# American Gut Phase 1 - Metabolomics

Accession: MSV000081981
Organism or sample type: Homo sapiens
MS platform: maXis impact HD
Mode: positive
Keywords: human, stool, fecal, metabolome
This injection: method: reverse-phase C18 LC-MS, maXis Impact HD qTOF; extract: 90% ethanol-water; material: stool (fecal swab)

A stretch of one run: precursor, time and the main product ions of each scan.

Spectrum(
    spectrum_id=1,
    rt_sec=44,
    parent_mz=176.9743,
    peakList=[
    (114.9678,0.537),
    (116.0627,0.426),
    (119.0477,1.000),
    (133.0760,0.463),
    (133.9218,0.759),
    (142.0470,0.481),
    (149.0232,0.611),
    (155.9744,0.426),
    (158.0011,0.426),
    (166.9840,0.722)
]
)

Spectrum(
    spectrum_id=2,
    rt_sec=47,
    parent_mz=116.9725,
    peakList=[
    (88.0746,0.591),
    (89.0574,0.614),
    (97.0082,0.886),
    (97.9667,0.432),
    (98.9566,0.500),
    (99.0452,1.000),
    (100.0522,0.682),
    (112.9539,0.636)
]
)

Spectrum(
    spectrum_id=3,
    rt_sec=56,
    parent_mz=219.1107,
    peakList=[
    (90.0566,0.648),
    (132.1078,0.500),
    (135.0481,0.759),
    (156.1025,0.611),
    (168.9886,0.667),
    (173.1272,0.833),
    (176.0765,0.852),
    (194.9390,0.500),
    (217.1016,1.000),
    (219.1113,0.852)
]
)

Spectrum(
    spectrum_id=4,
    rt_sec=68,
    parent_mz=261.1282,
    peakList=[
    (86.0972,0.176),
    (108.9028,0.110),
    (134.9961,0.100),
    (156.0134,0.128),
    (171.1119,0.152),
    (191.8988,0.100),
    (216.1565,0.097),
    (237.9406,0.103),
    (243.1380,0.097),
    (261.1312,1.000)
]
)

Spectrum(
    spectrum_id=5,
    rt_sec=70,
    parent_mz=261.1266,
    peakList=[
    (143.1147,0.105),
    (177.9881,0.087),
    (189.0443,0.084),
    (197.1323,0.077),
    (200.9317,0.077),
    (214.0971,0.074),
    (216.9880,0.074),
    (233.9127,0.161),
    (237.9023,0.081),
    (261.1301,1.000)
]
)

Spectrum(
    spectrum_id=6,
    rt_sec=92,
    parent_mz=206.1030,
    peakList=[
    (118.0638,0.065),
    (130.0680,0.060),
    (132.0818,0.058),
    (143.0739,0.075),
    (144.0799,0.288),
    (146.0595,0.630),
    (159.0922,0.144),
    (180.0223,0.039),
    (188.0703,1.000),
    (189.0739,0.115)
]
)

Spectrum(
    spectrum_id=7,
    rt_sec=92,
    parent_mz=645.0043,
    peakList=[
    (107.0505,0.207),
    (178.9855,0.315),
    (449.2059,0.198),
    (460.7148,0.216),
    (493.8235,0.225),
    (518.2324,0.234),
    (522.1418,0.243),
    (583.0162,0.198),
    (596.9695,0.252),
    (645.0111,1.000)
]
)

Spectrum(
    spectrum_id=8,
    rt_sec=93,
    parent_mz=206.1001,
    peakList=[
    (115.9758,0.025),
    (118.0655,0.086),
    (132.0818,0.032),
    (143.0728,0.041),
    (144.0823,0.160),
    (146.0603,0.349),
    (147.0658,0.027),
    (160.1049,0.025),
    (188.0712,1.000),
    (189.0770,0.093)
]
)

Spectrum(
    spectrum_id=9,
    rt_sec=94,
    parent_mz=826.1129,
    peakList=[
    (188.0694,0.534),
    (205.0959,0.108),
    (336.9908,0.086),
    (393.9674,0.133),
    (457.7895,0.080),
    (465.1347,0.089),
    (477.9710,0.080),
    (622.0296,1.000),
    (623.0373,0.176),
    (644.0056,0.080)
]
)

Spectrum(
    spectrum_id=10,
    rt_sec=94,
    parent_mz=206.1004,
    peakList=[
    (118.0662,0.067),
    (144.0812,0.102),
    (145.0836,0.031),
    (146.0595,0.402),
    (147.0617,0.044),
    (159.0932,0.078),
    (163.9404,0.028),
    (188.0710,1.000),
    (189.0733,0.127),
    (190.0805,0.023)
]
)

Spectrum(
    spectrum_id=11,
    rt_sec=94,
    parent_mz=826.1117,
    peakList=[
    (188.0685,0.242),
    (188.0897,0.089),
    (205.0956,0.147),
    (206.1018,0.079),
    (208.1089,0.075),
    (210.0777,0.077),
    (439.6920,0.071),
    (477.9968,0.073),
    (494.7679,0.069),
    (622.0298,1.000)
]
)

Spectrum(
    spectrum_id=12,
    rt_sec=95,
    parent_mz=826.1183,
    peakList=[
    (92.0571,0.074),
    (146.0624,0.060),
    (189.0725,0.057),
    (205.0970,0.243),
    (289.9435,0.072),
    (331.9580,0.077),
    (355.9781,0.053),
    (473.1484,0.070),
    (622.0279,1.000),
    (623.0311,0.241)
]
)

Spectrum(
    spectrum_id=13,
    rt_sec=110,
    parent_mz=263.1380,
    peakList=[
    (95.0088,0.088),
    (175.1024,0.091),
    (194.9713,0.071),
    (202.9989,0.094),
    (203.0273,0.132),
    (207.0641,0.071),
    (220.9007,0.088),
    (245.8872,0.153),
    (257.0365,0.094),
    (261.1296,1.000)
]
)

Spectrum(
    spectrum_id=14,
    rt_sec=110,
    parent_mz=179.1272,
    peakList=[
    (86.0978,0.262),
    (91.0554,0.205),
    (116.9416,0.238),
    (119.0495,0.771),
    (120.0461,0.238),
    (135.0460,0.303),
    (139.9622,0.230),
    (142.9656,0.221),
    (155.9856,0.271),
    (179.1285,1.000)
]
)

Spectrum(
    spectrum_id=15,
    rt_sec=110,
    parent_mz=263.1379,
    peakList=[
    (126.9490,0.090),
    (132.9046,0.069),
    (143.9202,0.109),
    (168.9942,0.064),
    (190.0989,0.072),
    (203.8025,0.074),
    (215.0570,0.064),
    (232.1160,0.109),
    (261.1297,1.000),
    (263.1341,0.508)
]
)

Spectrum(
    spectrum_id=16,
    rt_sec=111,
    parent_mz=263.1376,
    peakList=[
    (115.0508,0.045),
    (144.0779,0.048),
    (160.8979,0.042),
    (200.9885,0.052),
    (205.0858,0.037),
    (208.8607,0.052),
    (222.9012,0.050),
    (247.2439,0.035),
    (261.1295,1.000),
    (263.1360,0.465)
]
)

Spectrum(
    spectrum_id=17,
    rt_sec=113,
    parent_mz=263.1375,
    peakList=[
    (80.9447,0.051),
    (87.9064,0.044),
    (131.0265,0.044),
    (132.9605,0.046),
    (212.9085,0.065),
    (214.0619,0.046),
    (227.1035,0.050),
    (236.2722,0.056),
    (261.1309,1.000),
    (263.1383,0.246)
]
)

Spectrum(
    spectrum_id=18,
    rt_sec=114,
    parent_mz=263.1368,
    peakList=[
    (84.9574,0.070),
    (135.1136,0.049),
    (183.0169,0.060),
    (198.9776,0.049),
    (202.0973,0.049),
    (222.8928,0.049),
    (234.9748,0.052),
    (238.8755,0.052),
    (261.1318,1.000),
    (263.1366,0.472)
]
)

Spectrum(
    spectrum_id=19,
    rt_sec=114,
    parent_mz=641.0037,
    peakList=[
    (127.0874,0.290),
    (143.9755,0.310),
    (265.0886,0.290),
    (459.2770,0.400),
    (527.9107,0.280),
    (536.1003,0.280),
    (580.8594,0.290),
    (602.0359,0.660),
    (622.0155,0.270),
    (641.0051,1.000)
]
)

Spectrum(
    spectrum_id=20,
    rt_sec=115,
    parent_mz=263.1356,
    peakList=[
    (77.0643,0.037),
    (86.0975,0.038),
    (159.0948,0.061),
    (205.9753,0.051),
    (216.0368,0.039),
    (220.9525,0.038),
    (232.8618,0.038),
    (261.0728,0.062),
    (261.1304,1.000),
    (263.1362,0.269)
]
)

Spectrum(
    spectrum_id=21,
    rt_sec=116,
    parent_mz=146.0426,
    peakList=[
    (98.9865,0.101),
    (121.9664,0.529),
    (122.0146,0.136),
    (123.0453,0.123),
    (123.9635,0.351),
    (128.9386,0.101),
    (131.9609,0.299),
    (137.0554,0.123),
    (142.9879,0.107),
    (146.0412,1.000)
]
)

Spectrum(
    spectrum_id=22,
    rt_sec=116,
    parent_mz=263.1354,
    peakList=[
    (132.0862,0.075),
    (159.0933,0.053),
    (179.9447,0.059),
    (203.0869,0.073),
    (205.0517,0.065),
    (218.9991,0.055),
    (222.8937,0.053),
    (245.0944,0.116),
    (261.1309,1.000),
    (263.1357,0.431)
]
)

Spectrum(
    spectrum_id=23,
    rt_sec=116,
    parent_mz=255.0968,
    peakList=[
    (89.0582,0.231),
    (133.0863,0.195),
    (164.0671,0.089),
    (195.1286,0.062),
    (232.0288,0.038),
    (237.9122,0.046),
    (239.1500,1.000),
    (240.1493,0.060),
    (250.9332,0.039),
    (255.1005,0.065)
]
)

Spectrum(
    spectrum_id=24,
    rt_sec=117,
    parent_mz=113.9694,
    peakList=[
    (85.9427,0.087),
    (90.9479,1.000),
    (92.9521,0.057),
    (95.0125,0.117),
    (99.0025,0.094),
    (100.9423,0.853),
    (101.9412,0.077),
    (108.9576,0.251),
    (109.9603,0.097)
]
)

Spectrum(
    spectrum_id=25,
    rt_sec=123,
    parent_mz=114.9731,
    peakList=[
    (74.9363,0.075),
    (90.9474,1.000),
    (100.9432,0.674)
]
)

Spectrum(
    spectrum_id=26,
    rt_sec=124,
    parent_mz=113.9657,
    peakList=[
    (90.9480,0.943),
    (91.9997,0.028),
    (100.9444,0.301),
    (104.0162,0.047),
    (108.9575,0.152),
    (113.9631,1.000)
]
)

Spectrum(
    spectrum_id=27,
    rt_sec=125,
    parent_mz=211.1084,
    peakList=[
    (84.9611,0.124),
    (122.0952,0.115),
    (129.9366,0.097),
    (154.9413,0.130),
    (160.9149,0.121),
    (164.9888,0.136),
    (167.1189,0.133),
    (168.1126,0.121),
    (183.0172,0.103),
    (211.1091,1.000)
]
)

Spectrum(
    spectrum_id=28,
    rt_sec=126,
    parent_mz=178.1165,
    peakList=[
    (91.0542,0.559),
    (119.0495,1.000),
    (129.9514,0.286),
    (134.9600,0.546),
    (139.9642,0.623),
    (143.9426,0.338),
    (155.9759,0.286),
    (156.9744,0.312),
    (158.9453,0.299),
    (158.9582,0.325)
]
)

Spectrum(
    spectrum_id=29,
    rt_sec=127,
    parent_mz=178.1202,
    peakList=[
    (102.9498,0.043),
    (107.9713,0.042),
    (119.0508,0.142),
    (144.9863,0.044),
    (154.9416,0.110),
    (155.9695,0.038),
    (167.0115,0.033),
    (169.0103,0.038),
    (172.9841,0.031),
    (178.1240,1.000)
]
)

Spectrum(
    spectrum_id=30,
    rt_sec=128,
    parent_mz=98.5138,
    peakList=[
    (77.9987,0.179),
    (82.9959,0.080),
    (86.0069,0.088),
    (87.0049,1.000),
    (90.9478,0.051),
    (96.0100,0.655),
    (97.0096,0.083)
]
)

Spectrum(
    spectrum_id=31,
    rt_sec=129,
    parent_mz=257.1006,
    peakList=[
    (84.9577,0.162),
    (127.0386,0.087),
    (153.1308,0.109),
    (172.8775,0.089),
    (184.9448,0.089),
    (186.1329,0.092),
    (215.0253,0.092),
    (230.2404,0.098),
    (246.0684,0.106),
    (257.0975,1.000)
]
)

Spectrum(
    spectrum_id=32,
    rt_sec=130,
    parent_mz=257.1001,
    peakList=[
    (84.9583,0.139),
    (89.0585,0.081),
    (113.9624,0.064),
    (117.0378,0.078),
    (124.0869,0.078),
    (145.0187,0.061),
    (189.9904,0.064),
    (231.0161,0.064),
    (253.0356,0.064),
    (257.0972,1.000)
]
)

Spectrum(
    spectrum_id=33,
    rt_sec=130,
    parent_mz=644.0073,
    peakList=[
    (164.8949,0.106),
    (255.1679,0.094),
    (373.1825,0.103),
    (600.9968,0.106),
    (601.8282,0.114),
    (602.0297,0.131),
    (609.1665,0.094),
    (640.9977,0.203),
    (641.5221,0.134),
    (644.0115,1.000)
]
)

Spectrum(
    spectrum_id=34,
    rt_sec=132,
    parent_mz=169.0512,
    peakList=[
    (126.9620,0.046),
    (126.9730,0.065),
    (128.9538,0.053),
    (130.0070,0.047),
    (133.0297,0.050),
    (135.0295,0.050),
    (141.9588,0.050),
    (147.0379,0.339),
    (155.0477,0.056),
    (169.0516,1.000)
]
)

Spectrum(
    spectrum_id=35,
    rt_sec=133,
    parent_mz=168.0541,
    peakList=[
    (84.9600,0.212),
    (125.9932,0.047),
    (126.0423,0.082),
    (138.0310,0.097),
    (139.0524,0.166),
    (143.9942,0.075),
    (147.0370,0.118),
    (148.0550,0.056),
    (155.0466,0.070),
    (168.0553,1.000)
]
)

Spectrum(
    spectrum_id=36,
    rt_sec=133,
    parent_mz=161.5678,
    peakList=[
    (100.0177,0.125),
    (112.0868,0.106),
    (113.0402,0.115),
    (119.0020,0.140),
    (126.0458,0.433),
    (135.0470,0.103),
    (139.0519,1.000),
    (139.9794,0.140),
    (145.0167,0.146),
    (148.0569,0.333)
]
)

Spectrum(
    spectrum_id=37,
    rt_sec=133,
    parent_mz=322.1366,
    peakList=[
    (123.0801,0.022),
    (124.9962,0.027),
    (147.0654,0.020),
    (155.1212,0.033),
    (188.0575,0.022),
    (262.1378,0.045),
    (277.1036,0.027),
    (309.9687,0.027),
    (320.1404,1.000),
    (322.1365,0.128)
]
)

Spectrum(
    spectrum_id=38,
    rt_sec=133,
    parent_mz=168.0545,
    peakList=[
    (84.9604,0.065),
    (91.9336,0.033),
    (117.0377,0.051),
    (125.9881,0.042),
    (126.0432,0.050),
    (139.0524,0.069),
    (143.9988,0.068),
    (147.0372,0.071),
    (148.0573,0.088),
    (168.0543,1.000)
]
)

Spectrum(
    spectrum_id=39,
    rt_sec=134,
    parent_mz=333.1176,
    peakList=[
    (86.0978,0.051),
    (117.0780,0.061),
    (159.0880,0.045),
    (163.0308,0.053),
    (165.0821,0.051),
    (218.0965,0.057),
    (275.1120,0.089),
    (287.1069,0.051),
    (331.1160,0.059),
    (333.1167,1.000)
]
)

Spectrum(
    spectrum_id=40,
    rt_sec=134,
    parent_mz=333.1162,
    peakList=[
    (187.1438,0.075),
    (215.9135,0.041),
    (233.0730,0.050),
    (234.0775,0.034),
    (241.0624,0.037),
    (275.1131,0.094),
    (291.1187,0.046),
    (308.8981,0.034),
    (308.9373,0.036),
    (333.1178,1.000)
]
)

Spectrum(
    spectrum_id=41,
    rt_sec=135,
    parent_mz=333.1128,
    peakList=[
    (172.0740,0.066),
    (233.0623,0.132),
    (251.9813,0.068),
    (270.1233,0.066),
    (274.9727,0.083),
    (275.1107,0.238),
    (280.0757,0.114),
    (294.0711,0.066),
    (301.1216,0.064),
    (333.1129,1.000)
]
)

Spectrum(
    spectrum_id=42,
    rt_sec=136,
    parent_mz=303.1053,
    peakList=[
    (86.0943,0.221),
    (132.0358,0.228),
    (263.0158,0.421),
    (276.9058,0.234),
    (277.8841,0.262),
    (279.9787,0.365),
    (280.0537,0.221),
    (287.0810,0.234),
    (301.2185,0.234),
    (303.1073,1.000)
]
)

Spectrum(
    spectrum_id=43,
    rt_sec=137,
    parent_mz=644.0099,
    peakList=[
    (234.7977,0.119),
    (369.8122,0.119),
    (528.5472,0.168),
    (535.6202,0.126),
    (568.0902,0.116),
    (576.0274,0.135),
    (584.9736,0.126),
    (609.9352,0.106),
    (641.0002,0.223),
    (644.0155,1.000)
]
)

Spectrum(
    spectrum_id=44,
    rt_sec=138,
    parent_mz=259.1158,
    peakList=[
    (156.1373,0.084),
    (170.9499,0.055),
    (177.0925,0.048),
    (184.9847,0.043),
    (213.9529,0.056),
    (216.9365,0.056),
    (225.0573,0.040),
    (237.9505,0.041),
    (240.9889,0.050),
    (259.1149,1.000)
]
)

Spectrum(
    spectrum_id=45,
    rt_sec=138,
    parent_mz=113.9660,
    peakList=[
    (90.9473,0.773),
    (91.9510,0.106),
    (100.9418,0.082),
    (108.9571,0.048),
    (109.9618,0.039),
    (113.9640,1.000)
]
)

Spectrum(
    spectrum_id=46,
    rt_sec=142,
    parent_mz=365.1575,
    peakList=[
    (233.0685,0.031),
    (305.1598,0.049),
    (306.1549,0.023),
    (319.1286,0.024),
    (363.1622,1.000),
    (365.1571,0.958)
]
)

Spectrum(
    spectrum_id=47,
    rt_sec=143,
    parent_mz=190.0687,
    peakList=[
    (121.9650,0.342),
    (138.9638,0.122),
    (139.0503,0.302),
    (146.0397,0.122),
    (147.0400,0.271),
    (160.9904,0.190),
    (161.0623,0.369),
    (167.9701,0.227),
    (169.0471,0.197),
    (190.0680,1.000)
]
)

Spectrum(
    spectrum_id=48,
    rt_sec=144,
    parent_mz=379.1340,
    peakList=[
    (139.0874,0.043),
    (226.7868,0.044),
    (234.0801,0.083),
    (263.0579,0.045),
    (278.7463,0.049),
    (319.1363,0.095),
    (346.1588,0.045),
    (346.9855,0.041),
    (377.1433,0.374),
    (379.1317,1.000)
]
)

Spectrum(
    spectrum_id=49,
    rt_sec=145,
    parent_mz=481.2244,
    peakList=[
    (166.9341,0.054),
    (167.0031,0.052),
    (248.9830,0.050),
    (369.1774,0.049),
    (382.4523,0.063),
    (398.9589,0.060),
    (412.7318,0.065),
    (440.0381,0.057),
    (478.8170,0.073),
    (481.2251,1.000)
]
)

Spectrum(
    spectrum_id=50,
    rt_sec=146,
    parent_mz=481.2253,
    peakList=[
    (174.9042,0.079),
    (181.0278,0.069),
    (196.9586,0.086),
    (221.1514,0.071),
    (420.1234,0.079),
    (441.4994,0.069),
    (447.4297,0.074),
    (451.7349,0.081),
    (479.2279,0.079),
    (481.2253,1.000)
]
)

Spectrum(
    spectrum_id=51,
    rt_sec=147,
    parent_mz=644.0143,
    peakList=[
    (363.2557,0.085),
    (509.3200,0.078),
    (511.0272,0.089),
    (562.1920,0.080),
    (577.8842,0.069),
    (582.0241,0.069),
    (597.4929,0.082),
    (641.0089,0.200),
    (641.8138,0.078),
    (644.0109,1.000)
]
)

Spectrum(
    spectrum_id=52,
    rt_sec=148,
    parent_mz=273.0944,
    peakList=[
    (113.0972,0.066),
    (116.0699,0.088),
    (139.0744,0.077),
    (160.8831,0.088),
    (195.0789,0.066),
    (199.1850,0.066),
    (249.0815,0.113),
    (255.1756,0.077),
    (269.1184,0.083),
    (273.0970,1.000)
]
)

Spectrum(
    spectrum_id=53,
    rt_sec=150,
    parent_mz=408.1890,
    peakList=[
    (212.1247,0.187),
    (227.0262,0.086),
    (230.1389,0.103),
    (245.1987,0.141),
    (251.0736,0.084),
    (355.8319,0.086),
    (363.1689,0.115),
    (371.2193,0.113),
    (389.2379,0.091),
    (408.1912,1.000)
]
)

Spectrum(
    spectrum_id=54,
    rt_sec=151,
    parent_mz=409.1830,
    peakList=[
    (124.0200,0.020),
    (156.0084,0.028),
    (305.1526,0.024),
    (360.9723,0.027),
    (361.9803,0.020),
    (407.1880,0.958),
    (409.1821,1.000)
]
)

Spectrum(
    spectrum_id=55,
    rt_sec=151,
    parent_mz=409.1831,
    peakList=[
    (213.9602,0.026),
    (277.0930,0.017),
    (349.1805,0.060),
    (360.9733,0.016),
    (383.9958,0.035),
    (407.1890,0.763),
    (409.1835,1.000)
]
)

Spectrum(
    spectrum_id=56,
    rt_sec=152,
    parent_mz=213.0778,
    peakList=[
    (89.0598,0.089),
    (138.0326,0.217),
    (147.0385,0.278),
    (160.9893,0.095),
    (161.0669,0.075),
    (178.9958,0.108),
    (182.0578,0.204),
    (191.0653,0.142),
    (205.0170,0.135),
    (213.0772,1.000)
]
)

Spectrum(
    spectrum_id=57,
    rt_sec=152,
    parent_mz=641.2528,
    peakList=[
    (89.0594,0.128),
    (133.0858,0.177),
    (156.0107,0.096),
    (177.1157,0.030),
    (221.1373,0.055),
    (271.0314,0.086),
    (327.1979,0.028),
    (371.2278,1.000),
    (372.2321,0.134)
]
)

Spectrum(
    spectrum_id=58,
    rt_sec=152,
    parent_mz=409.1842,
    peakList=[
    (349.1830,0.128),
    (350.1893,0.023),
    (407.1896,1.000),
    (409.1867,0.224)
]
)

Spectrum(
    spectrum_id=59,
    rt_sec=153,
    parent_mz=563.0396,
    peakList=[
    (156.0122,0.032),
    (219.0626,0.020),
    (271.0407,0.038),
    (293.0146,1.000),
    (293.1040,0.021),
    (294.0241,0.108),
    (295.0075,0.103),
    (328.9884,0.022),
    (385.4345,0.027),
    (481.2609,0.065)
]
)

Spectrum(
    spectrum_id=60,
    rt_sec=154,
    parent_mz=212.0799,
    peakList=[
    (138.0330,0.158),
    (139.0536,0.347),
    (148.0547,0.158),
    (159.0484,0.120),
    (161.0651,0.476),
    (174.0676,0.151),
    (183.0777,0.423),
    (205.0191,0.148),
    (207.0556,0.139),
    (212.0811,1.000)
]
)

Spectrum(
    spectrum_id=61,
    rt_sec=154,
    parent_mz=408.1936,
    peakList=[
    (152.9659,0.033),
    (187.9918,0.030),
    (239.0647,0.034),
    (327.1623,0.038),
    (342.2442,0.032),
    (349.1863,0.485),
    (360.9674,0.057),
    (383.9990,0.062),
    (387.3075,0.035),
    (408.1925,1.000)
]
)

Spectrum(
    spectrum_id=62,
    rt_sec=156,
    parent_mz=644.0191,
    peakList=[
    (266.8988,0.485),
    (298.0675,0.515),
    (537.4653,0.470),
    (546.0977,0.606),
    (561.7030,0.470),
    (602.0265,0.591),
    (641.0143,0.758),
    (641.2454,1.000),
    (641.4855,0.591),
    (642.2393,0.485)
]
)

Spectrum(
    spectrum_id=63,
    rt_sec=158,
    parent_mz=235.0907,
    peakList=[
    (89.0599,0.090),
    (116.9632,0.069),
    (138.0344,0.180),
    (147.0380,0.277),
    (160.0449,0.165),
    (179.0015,0.172),
    (182.0575,0.155),
    (204.0712,0.134),
    (205.0161,0.199),
    (235.0914,1.000)
]
)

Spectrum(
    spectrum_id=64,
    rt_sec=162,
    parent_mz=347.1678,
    peakList=[
    (171.0450,0.027),
    (187.1423,0.029),
    (197.0074,0.032),
    (215.1367,0.027),
    (237.9853,0.037),
    (298.8960,0.031),
    (314.6888,0.029),
    (328.1832,0.036),
    (345.1486,0.071),
    (347.1685,1.000)
]
)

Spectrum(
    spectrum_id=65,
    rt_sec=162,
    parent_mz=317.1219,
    peakList=[
    (133.9639,0.075),
    (157.1466,0.089),
    (177.0534,0.080),
    (178.0867,0.070),
    (217.0400,0.072),
    (234.0008,0.094),
    (252.8863,0.082),
    (281.0748,0.104),
    (304.0203,0.109),
    (317.1212,1.000)
]
)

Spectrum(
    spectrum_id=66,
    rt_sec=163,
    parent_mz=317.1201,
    peakList=[
    (133.1031,0.096),
    (157.1316,0.150),
    (205.1064,0.117),
    (215.0464,0.108),
    (239.1508,0.108),
    (259.0963,0.129),
    (312.0157,0.123),
    (315.0342,0.108),
    (315.1393,0.168),
    (317.1209,1.000)
]
)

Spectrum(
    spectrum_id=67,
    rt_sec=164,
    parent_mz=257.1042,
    peakList=[
    (116.9615,0.114),
    (138.0320,0.166),
    (147.0386,0.292),
    (160.0484,0.295),
    (160.9866,0.145),
    (182.0583,0.131),
    (204.0722,0.212),
    (205.0161,0.160),
    (249.0401,0.117),
    (257.1031,1.000)
]
)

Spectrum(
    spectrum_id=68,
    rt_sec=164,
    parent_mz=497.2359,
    peakList=[
    (495.1708,0.018),
    (495.2409,0.788),
    (497.2369,1.000)
]
)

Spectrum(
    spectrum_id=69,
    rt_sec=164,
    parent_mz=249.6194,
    peakList=[
    (145.0143,0.229),
    (161.0657,0.469),
    (163.0290,0.195),
    (183.0798,0.260),
    (189.0443,0.193),
    (205.0888,0.232),
    (207.0533,0.385),
    (208.0566,0.101),
    (227.1056,1.000),
    (233.0735,0.396)
]
)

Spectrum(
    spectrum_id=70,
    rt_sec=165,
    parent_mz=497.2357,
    peakList=[
    (437.2373,0.066),
    (495.1750,0.034),
    (495.2415,1.000),
    (497.2350,0.824)
]
)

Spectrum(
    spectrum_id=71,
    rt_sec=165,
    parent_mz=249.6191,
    peakList=[
    (145.0177,0.386),
    (152.0600,0.229),
    (161.0671,0.635),
    (163.0287,0.197),
    (183.0786,0.371),
    (189.0448,0.629),
    (207.0543,0.662),
    (218.0995,0.231),
    (227.1047,1.000),
    (233.0700,0.849)
]
)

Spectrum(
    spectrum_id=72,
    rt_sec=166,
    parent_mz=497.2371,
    peakList=[
    (437.2354,0.088),
    (495.2416,1.000),
    (497.2378,0.257)
]
)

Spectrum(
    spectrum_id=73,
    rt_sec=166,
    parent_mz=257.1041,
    peakList=[
    (138.0331,0.131),
    (147.0383,0.588),
    (160.0460,0.517),
    (160.9910,0.155),
    (181.0613,0.130),
    (204.0724,0.547),
    (205.0119,0.176),
    (205.0939,0.141),
    (249.0390,0.139),
    (257.1049,1.000)
]
)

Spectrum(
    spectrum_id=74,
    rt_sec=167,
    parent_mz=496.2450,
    peakList=[
    (437.2346,0.407),
    (438.2385,0.142),
    (439.2380,0.024),
    (496.2449,1.000)
]
)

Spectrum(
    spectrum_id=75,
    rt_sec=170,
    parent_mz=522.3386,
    peakList=[
    (89.0598,0.446),
    (133.0858,0.407),
    (177.1125,0.219),
    (221.1373,0.096),
    (459.2768,0.034),
    (503.3065,1.000),
    (504.3102,0.237),
    (505.3102,0.065),
    (520.3334,0.833),
    (522.3386,0.052)
]
)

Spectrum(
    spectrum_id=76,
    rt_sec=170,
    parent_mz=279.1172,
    peakList=[
    (138.0339,0.346),
    (147.0375,0.560),
    (160.0461,0.532),
    (178.9995,0.156),
    (182.0591,0.226),
    (204.0725,0.358),
    (205.0155,0.208),
    (249.0417,0.219),
    (257.1022,0.181),
    (279.1178,1.000)
]
)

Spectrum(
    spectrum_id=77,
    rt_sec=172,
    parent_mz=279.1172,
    peakList=[
    (147.0370,0.543),
    (160.0459,0.541),
    (178.9986,0.177),
    (181.0693,0.180),
    (182.0616,0.423),
    (205.0145,0.432),
    (226.0820,0.186),
    (227.1061,0.192),
    (249.0426,0.189),
    (279.1145,1.000)
]
)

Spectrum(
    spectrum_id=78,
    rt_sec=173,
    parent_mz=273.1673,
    peakList=[
    (154.9337,0.104),
    (155.1087,0.116),
    (190.8814,0.116),
    (207.1488,0.104),
    (214.9605,0.097),
    (230.8947,0.201),
    (247.1643,0.126),
    (251.0985,0.104),
    (271.1273,0.503),
    (273.1700,1.000)
]
)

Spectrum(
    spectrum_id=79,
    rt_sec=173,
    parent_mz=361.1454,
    peakList=[
    (86.0967,0.080),
    (177.0576,0.107),
    (218.0899,0.080),
    (230.1192,0.073),
    (240.0382,0.085),
    (247.9264,0.070),
    (301.3517,0.078),
    (315.0432,0.102),
    (348.1454,0.073),
    (361.1456,1.000)
]
)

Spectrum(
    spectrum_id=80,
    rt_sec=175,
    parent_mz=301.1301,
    peakList=[
    (133.0862,0.131),
    (138.0321,0.127),
    (147.0385,0.341),
    (160.0436,0.163),
    (182.0566,0.289),
    (204.0719,0.248),
    (205.0137,0.185),
    (226.0887,0.144),
    (249.0460,0.219),
    (301.1296,1.000)
]
)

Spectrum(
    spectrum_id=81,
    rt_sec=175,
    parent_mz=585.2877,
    peakList=[
    (334.0038,0.011),
    (407.1901,0.013),
    (434.3796,0.011),
    (553.2335,0.012),
    (558.2575,0.010),
    (583.2939,0.498),
    (585.2893,1.000)
]
)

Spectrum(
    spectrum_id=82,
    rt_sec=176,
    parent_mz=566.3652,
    peakList=[
    (87.0445,0.037),
    (89.0595,0.369),
    (133.0856,0.370),
    (177.1117,0.180),
    (221.1375,0.044),
    (547.3328,0.723),
    (548.3374,0.177),
    (549.3450,0.049),
    (564.3593,1.000),
    (566.3651,0.077)
]
)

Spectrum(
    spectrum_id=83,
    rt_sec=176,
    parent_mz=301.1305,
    peakList=[
    (89.0581,0.211),
    (138.0331,0.293),
    (147.0373,0.664),
    (160.0463,0.532),
    (179.0012,0.178),
    (182.0580,0.194),
    (204.0715,0.538),
    (205.0182,0.290),
    (249.0427,0.300),
    (301.1305,1.000)
]
)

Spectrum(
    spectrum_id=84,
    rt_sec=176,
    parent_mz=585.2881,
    peakList=[
    (525.2943,0.049),
    (583.2937,1.000),
    (585.2883,0.537)
]
)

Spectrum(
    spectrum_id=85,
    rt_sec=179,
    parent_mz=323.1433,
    peakList=[
    (89.0608,0.192),
    (138.0328,0.264),
    (147.0381,0.356),
    (160.0491,0.132),
    (179.0010,0.113),
    (182.0587,0.402),
    (204.0712,0.350),
    (205.0161,0.170),
    (249.0410,0.129),
    (323.1432,1.000)
]
)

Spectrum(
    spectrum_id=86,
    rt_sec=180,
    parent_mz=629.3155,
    peakList=[
    (182.0595,0.011),
    (315.1575,0.025),
    (369.2047,0.010),
    (554.5374,0.012),
    (566.2918,0.010),
    (583.2827,0.014),
    (602.0228,0.012),
    (606.1337,0.013),
    (627.3187,0.376),
    (629.3140,1.000)
]
)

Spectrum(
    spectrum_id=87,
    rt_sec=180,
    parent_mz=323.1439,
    peakList=[
    (89.0606,0.178),
    (138.0329,0.245),
    (147.0374,0.558),
    (160.0485,0.379),
    (179.0013,0.174),
    (182.0599,0.450),
    (204.0751,0.366),
    (205.0152,0.300),
    (293.0683,0.172),
    (323.1450,1.000)
]
)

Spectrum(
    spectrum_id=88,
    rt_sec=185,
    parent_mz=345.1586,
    peakList=[
    (89.0607,0.336),
    (138.0322,0.340),
    (147.0368,0.595),
    (160.0446,0.328),
    (204.0721,0.569),
    (205.0117,0.229),
    (226.0864,0.309),
    (235.0883,0.244),
    (293.0688,0.195),
    (345.1540,1.000)
]
)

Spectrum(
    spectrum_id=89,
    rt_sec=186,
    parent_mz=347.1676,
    peakList=[
    (138.0321,0.081),
    (142.9561,0.059),
    (157.1005,0.054),
    (163.0047,0.048),
    (168.9974,0.048),
    (300.8566,0.053),
    (345.1561,0.050),
    (345.1931,0.054),
    (345.6570,0.059),
    (347.1701,1.000)
]
)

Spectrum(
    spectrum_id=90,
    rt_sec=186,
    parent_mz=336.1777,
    peakList=[
    (89.0607,1.000),
    (133.0820,0.772),
    (166.0907,0.448),
    (177.1148,0.419),
    (188.1061,0.441),
    (217.1093,0.302),
    (218.0963,0.279),
    (240.1041,0.294),
    (265.1611,0.309),
    (329.1898,0.507)
]
)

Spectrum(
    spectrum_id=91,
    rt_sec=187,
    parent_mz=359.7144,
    peakList=[
    (89.0588,1.000),
    (133.0855,0.657),
    (144.0772,0.368),
    (166.0912,0.522),
    (188.1032,0.433),
    (207.0550,0.174),
    (210.1191,0.254),
    (232.1316,0.216),
    (233.0698,0.180),
    (351.1997,0.245)
]
)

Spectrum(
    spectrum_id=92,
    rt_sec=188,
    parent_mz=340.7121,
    peakList=[
    (80.0537,0.279),
    (89.0595,1.000),
    (90.0626,0.112),
    (102.0678,0.255),
    (124.0815,0.214),
    (133.0852,0.869),
    (155.1002,0.222),
    (177.1117,0.570),
    (199.1245,0.118),
    (221.1384,0.085)
]
)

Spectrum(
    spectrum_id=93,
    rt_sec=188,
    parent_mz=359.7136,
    peakList=[
    (89.0598,1.000),
    (133.0850,0.806),
    (144.0769,0.192),
    (166.0920,0.566),
    (177.1096,0.237),
    (188.1046,0.460),
    (232.1254,0.242),
    (233.0763,0.233),
    (337.1681,0.364),
    (351.2022,0.708)
]
)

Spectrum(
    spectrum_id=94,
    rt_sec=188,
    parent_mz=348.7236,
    peakList=[
    (89.0593,1.000),
    (102.0685,0.141),
    (124.0815,0.243),
    (133.0853,0.849),
    (144.0767,0.206),
    (155.0997,0.139),
    (166.0886,0.236),
    (177.1133,0.448),
    (221.1395,0.122),
    (340.2064,0.146)
]
)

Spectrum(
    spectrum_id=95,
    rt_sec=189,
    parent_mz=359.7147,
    peakList=[
    (89.0590,1.000),
    (133.0856,0.766),
    (144.0789,0.573),
    (166.0915,0.631),
    (177.1122,0.437),
    (188.1050,0.444),
    (210.1255,0.329),
    (251.0801,0.200),
    (351.2002,0.478),
    (351.6962,0.268)
]
)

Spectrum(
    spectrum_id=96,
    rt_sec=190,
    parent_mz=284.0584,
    peakList=[
    (133.0837,0.111),
    (138.9851,0.137),
    (187.0039,0.109),
    (215.0451,0.168),
    (225.0194,0.189),
    (243.0292,0.295),
    (260.0510,0.121),
    (261.0415,1.000),
    (279.0524,0.227),
    (281.0642,0.109)
]
)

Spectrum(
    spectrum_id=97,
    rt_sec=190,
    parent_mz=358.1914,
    peakList=[
    (89.0593,1.000),
    (131.0687,0.248),
    (133.0885,0.429),
    (144.0749,0.510),
    (166.0892,0.946),
    (188.0980,0.678),
    (195.0966,0.255),
    (210.1211,0.248),
    (232.0967,0.228),
    (351.7066,0.235)
]
)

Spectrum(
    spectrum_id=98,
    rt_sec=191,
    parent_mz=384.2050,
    peakList=[
    (89.0598,0.102),
    (133.0843,0.062),
    (144.0768,0.053),
    (166.0914,0.038),
    (188.1017,0.033),
    (373.2137,0.049),
    (373.7145,0.053),
    (381.6950,0.057),
    (382.1979,0.067),
    (384.2058,1.000)
]
)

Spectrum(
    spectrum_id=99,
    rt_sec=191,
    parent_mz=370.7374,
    peakList=[
    (89.0602,1.000),
    (133.0855,0.831),
    (144.0784,0.193),
    (155.0987,0.194),
    (166.0894,0.203),
    (177.1122,0.539),
    (188.1004,0.096),
    (210.1148,0.120),
    (221.1377,0.151),
    (369.1764,0.123)
]
)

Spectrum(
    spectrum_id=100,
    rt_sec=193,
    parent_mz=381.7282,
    peakList=[
    (89.0601,1.000),
    (133.0867,0.608),
    (144.0747,0.283),
    (166.0908,0.397),
    (177.1124,0.374),
    (188.1008,0.392),
    (210.1185,0.187),
    (251.0846,0.179),
    (359.6817,0.205),
    (373.2116,0.312)
]
)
